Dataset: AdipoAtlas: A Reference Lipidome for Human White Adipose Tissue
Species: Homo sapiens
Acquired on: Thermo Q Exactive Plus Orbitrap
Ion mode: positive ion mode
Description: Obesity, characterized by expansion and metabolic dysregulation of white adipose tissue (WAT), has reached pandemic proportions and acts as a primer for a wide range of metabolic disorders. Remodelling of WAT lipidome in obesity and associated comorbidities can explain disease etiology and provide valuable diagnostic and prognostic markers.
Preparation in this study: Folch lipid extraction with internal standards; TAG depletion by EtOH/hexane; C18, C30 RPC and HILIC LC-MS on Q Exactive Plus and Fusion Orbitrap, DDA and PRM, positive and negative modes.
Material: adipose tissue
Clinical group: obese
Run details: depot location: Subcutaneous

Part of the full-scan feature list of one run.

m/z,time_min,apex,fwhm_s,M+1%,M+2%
216.096,0.03,8.2e5,2,-,-
215.087,0.03,4.2e5,2,-,-
273.126,0.03,4.0e5,3,-,-
176.983,0.05,2.6e6,26,-,-
157.170,0.05,7.5e5,2,-,-
203.032,0.05,6.9e5,2,-,-
203.945,0.05,3.9e5,2,-,-
170.165,0.05,3.9e5,2,-,-
184.144,0.05,3.8e5,2,-,-
249.003,0.05,2.9e5,2,-,-
220.167,0.05,2.7e5,4,-,-
179.035,0.05,2.5e5,3,-,-
324.217,0.05,2.3e5,3,-,-
243.243,0.05,2.1e5,2,-,-
182.165,0.05,2.0e5,3,-,-
152.948,0.06,1.1e6,4,-,-
184.181,0.06,6.2e5,3,-,-
155.118,0.06,5.9e5,3,-,-
183.149,0.06,5.3e5,3,-,-
157.084,0.06,3.7e5,9,-,-
198.951,0.06,2.6e5,3,-,-
205.028,0.06,2.6e5,2,-,-
199.949,0.06,2.4e5,3,-,-
208.181,0.06,2.0e5,2,-,-
154.947,0.06,5.7e5,4,-,-
185.165,0.06,3.1e5,3,-,-
220.024,0.06,2.3e5,3,-,-
237.946,0.06,2.2e5,3,-,-
241.881,0.07,2.2e5,4,-,-
219.899,0.07,2.0e5,4,-,-
322.847,0.08,9.4e5,4,-,-
413.778,0.08,6.6e5,3,-,-
326.844,0.08,6.2e5,4,-,-
415.776,0.08,4.7e5,3,-,-
411.780,0.08,3.9e5,3,-,-
502.711,0.08,3.4e5,3,-,-
253.900,0.08,3.3e5,4,-,-
245.078,0.08,3.0e5,22,-,-
504.709,0.08,2.5e5,4,-,-
171.099,0.08,2.0e5,6,-,-
199.039,0.09,1.9e6,3,-,-
218.009,0.09,1.0e6,14,8,-
162.112,0.09,4.3e5,8,-,-
204.124,0.09,3.1e5,7,-,-
251.901,0.09,3.1e5,6,-,-
176.023,0.10,1.0e6,5,5,-
164.967,0.10,8.1e5,5,-,-
167.093,0.10,3.5e5,5,-,-
214.095,0.11,2.8e5,11,-,-
161.968,0.12,9.3e5,7,-,-
167.129,0.12,8.7e5,10,9,-
164.967,0.12,8.3e5,3,6,-
179.129,0.12,4.7e5,10,-,-
155.129,0.12,4.3e5,10,-,-
169.108,0.12,3.5e5,11,-,-
163.133,0.12,3.0e5,9,-,-
181.145,0.12,2.5e5,11,-,-
208.156,0.12,2.3e5,11,-,-
307.096,0.12,2.0e5,5,-,-
203.069,0.15,2.3e5,25,-,-
163.967,0.16,2.0e5,27,-,-
202.073,0.16,2.0e5,26,-,-
162.969,0.17,1.8e6,17,-,-
153.113,0.17,1.6e6,10,-,-
151.098,0.17,1.6e6,10,-,-
165.113,0.17,1.1e6,9,-,-
178.109,0.17,6.6e5,10,-,-
205.994,0.17,6.4e5,7,-,-
206.140,0.17,3.4e5,10,-,-
152.118,0.17,3.0e5,11,-,-
187.004,0.17,2.6e5,6,-,-
297.942,0.17,2.6e5,24,-,-
215.035,0.17,2.2e5,8,-,-
204.124,0.18,2.8e5,5,-,-
322.956,0.18,2.5e5,23,-,-
219.135,0.18,2.5e5,10,-,-
176.023,0.18,1.2e6,6,-,-
201.072,0.19,1.4e6,14,-,-
177.055,0.19,7.8e5,15,-,-
320.958,0.19,5.2e5,24,-,-
165.051,0.20,2.0e6,13,-,-
210.058,0.20,1.1e6,33,-,-
164.967,0.21,8.4e5,4,-,-
223.096,0.21,4.5e5,13,-,-
162.969,0.22,1.6e6,3,-,-
204.994,0.22,4.8e5,31,-,-
159.016,0.22,2.7e5,24,-,-
158.154,0.23,1.2e6,12,-,-
179.978,0.23,3.5e5,27,-,-
200.004,0.24,2.4e6,32,-,-
202.994,0.24,1.9e6,11,-,-
183.061,0.24,1.8e6,11,-,-
201.002,0.24,3.5e5,15,-,-
199.006,0.24,2.2e5,12,-,-
163.968,0.25,3.5e5,24,-,-
167.048,0.25,3.0e5,29,-,-
185.059,0.25,2.9e5,26,-,-
165.113,0.26,1.0e6,6,11,-
161.082,0.26,2.8e5,2,-,-
315.964,0.26,2.5e5,23,-,-
202.000,0.27,9.3e5,31,-,-
205.048,0.27,2.4e5,26,-,-
200.042,0.27,2.4e5,21,-,-
201.072,0.28,1.4e6,4,8,-
158.978,0.29,7.9e5,14,12,44
223.096,0.29,4.1e5,2,-,-
163.133,0.29,3.1e5,21,-,-
187.004,0.29,2.7e5,7,-,-
199.006,0.29,2.3e5,7,-,-
214.095,0.29,2.3e5,11,-,-
176.023,0.30,1.2e6,15,-,-
161.967,0.30,1.0e6,5,-,-
165.051,0.31,1.8e6,5,8,-
164.967,0.31,8.4e5,12,-,-
201.997,0.31,5.9e5,31,6,-
223.096,0.32,4.2e5,4,-,-
151.096,0.32,2.2e5,28,-,-
177.055,0.34,7.2e5,5,-,-
190.109,0.34,7.0e5,2,-,-
176.093,0.34,5.5e5,4,-,-
204.124,0.34,4.0e5,5,-,-
217.119,0.34,3.6e5,7,-,-
187.004,0.34,3.0e5,3,-,-
202.109,0.34,2.8e5,4,-,-
164.093,0.34,2.2e5,5,-,-
229.120,0.34,2.0e5,4,-,-
160.970,0.35,3.7e5,26,14,-
177.113,0.35,3.3e5,3,-,-
170.129,0.35,2.9e5,27,-,-
161.082,0.35,2.4e5,4,-,-
188.093,0.35,2.0e5,7,-,-
171.149,0.36,6.1e5,33,-,-
165.051,0.37,2.0e6,4,-,-
202.994,0.37,2.0e6,19,6,-
183.061,0.37,1.9e6,11,8,-
205.994,0.37,6.9e5,18,-,-
174.957,0.37,3.6e5,20,-,-
235.012,0.37,2.6e5,18,-,-
205.038,0.37,2.1e5,22,-,-
203.995,0.37,1.4e6,13,-,-
184.062,0.37,2.8e5,21,-,-
298.347,0.37,2.5e5,26,25,-
170.027,0.37,2.1e5,15,-,-
161.968,0.38,9.9e5,9,-,-
193.986,0.39,5.3e5,24,-,-
158.027,0.40,2.0e6,6,-,-
165.113,0.40,1.2e6,3,-,-
192.124,0.40,8.1e5,8,10,-
180.124,0.40,5.3e5,8,-,-
206.140,0.40,4.0e5,2,-,-
231.135,0.40,3.2e5,4,-,-
233.151,0.40,2.9e5,7,-,-
161.082,0.40,2.4e5,9,-,-
208.119,0.40,2.0e5,7,-,-
213.019,0.40,2.0e5,2,-,-
194.140,0.41,4.4e5,3,-,-
184.144,0.41,2.7e5,25,-,-
165.965,0.41,2.5e5,25,-,-
186.112,0.41,2.4e5,30,-,-
183.088,0.41,2.1e5,14,-,-
214.095,0.42,2.1e5,5,-,-
276.196,0.42,2.0e5,24,-,-
223.096,0.45,4.2e5,7,-,-
206.992,0.45,2.2e5,22,-,-
166.052,0.46,2.9e5,29,-,-
165.048,0.47,6.3e5,6,-,-
202.013,0.47,4.0e5,7,-,-
160.987,0.48,2.6e5,6,-,-
233.005,0.48,2.3e5,3,-,-
440.267,0.49,1.3e6,6,21,5
292.284,0.49,7.1e5,5,20,-
320.316,0.49,3.7e5,5,20,-
355.215,0.49,3.3e5,6,17,-
269.041,0.49,2.7e5,5,-,-
416.267,0.50,2.0e6,5,18,5
336.311,0.50,1.5e6,6,21,-
201.976,0.50,1.0e6,7,6,45
215.978,0.50,1.0e6,5,8,10
444.299,0.50,8.3e5,6,22,-
184.003,0.50,7.0e5,6,-,-
529.230,0.50,6.2e5,6,30,20
372.241,0.50,5.4e5,5,19,-
243.117,0.50,5.3e5,6,24,-
250.992,0.50,3.8e5,5,-,-
497.257,0.50,3.8e5,5,26,-
421.223,0.50,3.3e5,6,21,-
331.958,0.50,3.2e5,6,-,-
202.973,0.50,2.7e5,6,-,-
400.273,0.50,2.7e5,5,26,-
445.223,0.50,2.5e5,6,-,-
245.005,0.50,2.3e5,6,-,-
303.289,0.50,2.0e5,6,-,-
460.294,0.50,1.8e6,5,22,-
488.325,0.50,7.8e5,5,24,-
364.342,0.50,7.5e5,5,20,-
319.284,0.50,6.1e5,6,20,-
275.258,0.50,5.5e5,6,19,-
408.368,0.50,4.5e5,5,28,-
532.352,0.50,3.6e5,6,34,-
452.394,0.50,3.5e5,5,25,-
377.197,0.50,3.1e5,5,-,-
354.239,0.50,2.9e5,5,-,-
515.268,0.50,2.6e5,5,34,-
165.114,0.51,5.8e5,5,-,-
169.086,0.51,4.8e5,4,-,-
243.159,0.51,2.3e5,4,-,-
213.033,0.52,2.3e6,5,8,5
230.059,0.52,3.7e5,5,-,-
496.421,0.52,2.4e5,4,-,-
253.011,0.52,2.2e5,5,-,-
235.000,0.52,2.1e5,4,-,-
252.973,0.52,2.0e5,5,-,-
492.324,0.53,1.0e6,4,25,-
504.320,0.53,8.6e5,5,25,-
475.297,0.53,8.3e5,4,33,-
548.347,0.53,2.5e5,4,-,-
520.355,0.53,2.1e5,4,32,-
666.604,0.57,2.2e5,2,-,-
391.746,0.57,1.0e6,2,-,-
462.540,0.57,9.8e5,2,-,-
918.813,0.57,5.6e5,2,-,-
842.724,0.57,5.1e5,3,-,-
816.708,0.57,5.0e5,3,-,-
976.650,0.57,5.0e5,2,-,-
930.849,0.57,4.3e5,3,-,-
1108.846,0.58,2.1e6,3,65,-
935.644,0.58,1.5e6,8,-,-
427.265,0.58,1.3e6,2,-,-
357.215,0.58,1.3e6,2,-,-
521.658,0.58,1.3e6,2,93,-
462.289,0.58,1.2e6,2,-,-
893.800,0.58,9.2e5,2,-,-
659.544,0.58,7.4e5,2,-,-
628.195,0.58,7.0e5,2,-,-
579.526,0.58,5.8e5,3,-,-
708.512,0.59,1.8e6,5,-,-
416.360,0.59,1.8e6,6,-,-
564.397,0.59,1.8e6,7,-,-
640.895,0.59,1.6e6,2,-,-
498.804,0.59,1.3e6,3,-,-
581.400,0.59,1.2e6,4,-,-
586.439,0.59,9.0e5,2,-,-
371.101,0.59,7.3e5,2,-,-
616.050,0.59,7.3e5,2,-,-
434.335,0.59,7.1e5,2,-,-
682.487,0.59,6.9e5,2,-,-
441.788,0.60,2.3e6,4,-,-
516.442,0.60,1.6e6,10,-,-
409.310,0.60,1.6e6,8,-,-
570.444,0.60,1.5e6,7,-,-
423.246,0.60,1.5e6,8,-,-
174.957,0.61,1.9e6,8,-,-
549.410,0.61,1.3e6,4,-,-
520.509,0.62,2.7e6,8,-,-
583.377,0.62,2.5e6,6,59,-
934.640,0.62,2.4e6,9,-,-
518.457,0.62,2.4e6,9,-,-
626.499,0.62,2.2e6,7,-,-
354.300,0.62,2.0e6,7,-,-
550.556,0.62,2.0e6,8,-,-
620.598,0.62,1.9e6,8,-,-
431.316,0.62,1.9e6,8,-,-
226.180,0.62,1.8e6,8,-,-
890.781,0.62,1.8e6,9,-,-
277.128,0.62,1.7e6,8,-,-
283.149,0.62,1.7e6,6,-,-
892.797,0.62,1.7e6,8,-,-
716.473,0.62,1.5e6,7,-,-
383.331,0.62,1.4e6,4,-,-
431.247,0.62,1.3e6,8,-,-
364.357,0.62,1.3e6,4,-,-
510.489,0.62,1.2e6,5,-,-
868.529,0.62,1.1e6,6,-,-
628.603,0.62,1.1e6,4,-,-
423.347,0.62,1.1e6,5,-,-
466.426,0.62,1.1e6,3,-,-
548.301,0.62,9.9e5,4,-,-
361.222,0.62,9.3e5,3,-,-
664.660,0.63,2.7e6,6,-,-
416.366,0.63,2.6e6,8,-,-
371.316,0.63,2.3e6,8,-,-
606.545,0.63,2.3e6,5,-,-
871.758,0.63,2.2e6,9,-,-
660.557,0.63,2.2e6,8,-,-
313.163,0.63,2.1e6,8,-,-
662.572,0.63,2.0e6,9,-,-
658.541,0.63,1.9e6,8,-,-
879.815,0.63,1.8e6,6,-,-
337.274,0.63,1.7e6,7,-,-
601.519,0.63,1.7e6,8,-,-
923.790,0.63,1.6e6,6,-,-
522.525,0.63,1.6e6,8,-,-
342.300,0.63,1.6e6,8,-,-
724.966,0.63,1.6e6,5,-,-
360.181,0.63,1.6e6,6,-,-
630.619,0.63,1.5e6,7,-,-
349.237,0.63,1.3e6,8,-,-
287.201,0.63,1.3e6,8,-,-
456.296,0.63,1.3e6,6,-,-
554.478,0.63,1.2e6,5,-,-
443.352,0.63,1.2e6,6,-,-
767.696,0.63,1.1e6,4,-,-
795.727,0.63,2.7e6,6,-,-
311.258,0.63,2.0e6,8,-,-
223.133,0.63,2.0e6,7,-,-
197.038,0.63,1.8e6,7,-,-
325.201,0.63,1.6e6,8,-,-
521.457,0.63,1.4e6,6,-,-
233.211,0.63,1.2e6,6,-,-
531.274,0.63,1.2e6,6,-,-
289.253,0.63,1.2e6,6,-,-
329.211,0.63,1.1e6,5,-,-
270.279,0.63,1.1e6,3,-,-
303.232,0.64,2.0e6,7,-,-
586.541,0.64,1.9e6,6,-,-
273.221,0.64,1.5e6,8,-,-
181.122,0.64,1.4e6,8,-,-
558.510,0.64,1.3e6,6,-,-
556.494,0.65,2.7e6,8,-,-
305.248,0.65,2.7e6,8,-,-
322.295,0.65,2.6e6,8,-,-
284.295,0.65,2.5e6,7,-,-
172.097,0.65,2.5e6,10,-,-
392.288,0.65,2.5e6,8,-,-
609.529,0.65,2.4e6,8,-,-
819.727,0.65,2.4e6,6,-,-
289.216,0.65,2.4e6,7,-,-
862.786,0.65,2.3e6,6,-,-
253.180,0.65,1.9e6,8,-,-
344.243,0.65,1.8e6,7,-,-
249.185,0.65,1.8e6,8,-,-
428.366,0.65,1.8e6,6,-,-
269.248,0.65,1.8e6,8,-,-
766.692,0.65,1.7e6,5,-,-
273.185,0.65,1.7e6,8,-,-
333.264,0.65,1.7e6,7,-,-
376.306,0.65,1.6e6,10,-,-
195.138,0.65,1.5e6,8,-,-
287.237,0.65,1.5e6,9,-,-
547.472,0.65,1.3e6,8,-,-
255.232,0.65,1.3e6,6,-,-
221.154,0.65,1.2e6,6,-,-
295.101,0.65,1.1e6,11,-,-
661.560,0.65,1.1e6,6,-,-
868.739,0.65,1.0e6,7,-,-
330.264,0.66,2.7e6,11,-,-
352.306,0.66,2.7e6,10,-,-
358.201,0.66,2.7e6,6,-,-
419.315,0.66,2.7e6,8,-,-
446.376,0.66,2.6e6,7,-,-
414.322,0.66,2.5e6,8,-,-
926.817,0.66,2.4e6,6,76,-
225.149,0.66,2.4e6,7,-,-
447.383,0.66,2.4e6,8,-,-
277.180,0.66,2.4e6,7,-,-
486.479,0.66,2.3e6,7,-,-
237.185,0.66,2.3e6,8,-,-
225.196,0.66,2.1e6,8,-,-
235.169,0.66,2.1e6,8,-,-
796.741,0.66,2.1e6,4,-,-
675.676,0.66,2.0e6,7,-,-
922.787,0.66,1.9e6,9,-,-
867.526,0.66,1.9e6,8,-,-
370.295,0.66,1.8e6,8,-,-
429.319,0.66,1.8e6,5,-,-
640.577,0.66,1.8e6,8,-,-
617.513,0.66,1.7e6,5,-,-
366.373,0.66,1.7e6,7,-,-
666.492,0.66,1.6e6,5,-,-
331.002,0.66,1.6e6,6,-,-
879.741,0.66,1.6e6,3,-,-
307.263,0.66,1.5e6,7,-,-
253.144,0.66,1.5e6,7,-,-
882.568,0.66,1.5e6,6,-,-
860.770,0.66,1.5e6,6,-,-
197.117,0.66,1.4e6,6,-,-
213.149,0.66,1.4e6,6,-,-
834.755,0.66,1.3e6,6,-,-
881.758,0.66,1.3e6,5,-,-
667.950,0.66,1.3e6,5,-,-
341.269,0.66,1.3e6,7,-,-
930.849,0.66,1.3e6,2,-,-
665.664,0.66,1.2e6,5,-,-
332.280,0.66,1.2e6,7,-,-
400.306,0.66,1.2e6,8,-,-
256.264,0.66,1.2e6,8,-,-
319.227,0.66,1.2e6,5,-,-
317.115,0.66,1.2e6,5,-,-
521.513,0.66,1.1e6,5,-,-
183.138,0.66,1.1e6,7,-,-
295.191,0.66,1.0e6,4,-,-
225.185,0.66,9.1e5,5,-,-
343.154,0.67,2.7e6,8,-,-
256.227,0.67,2.4e6,11,-,-
244.191,0.67,2.2e6,10,-,-
264.253,0.67,2.0e6,8,-,-
312.326,0.67,1.9e6,8,-,-
364.342,0.67,1.8e6,9,-,-
593.414,0.67,1.8e6,8,-,-
227.128,0.67,1.7e6,6,-,-
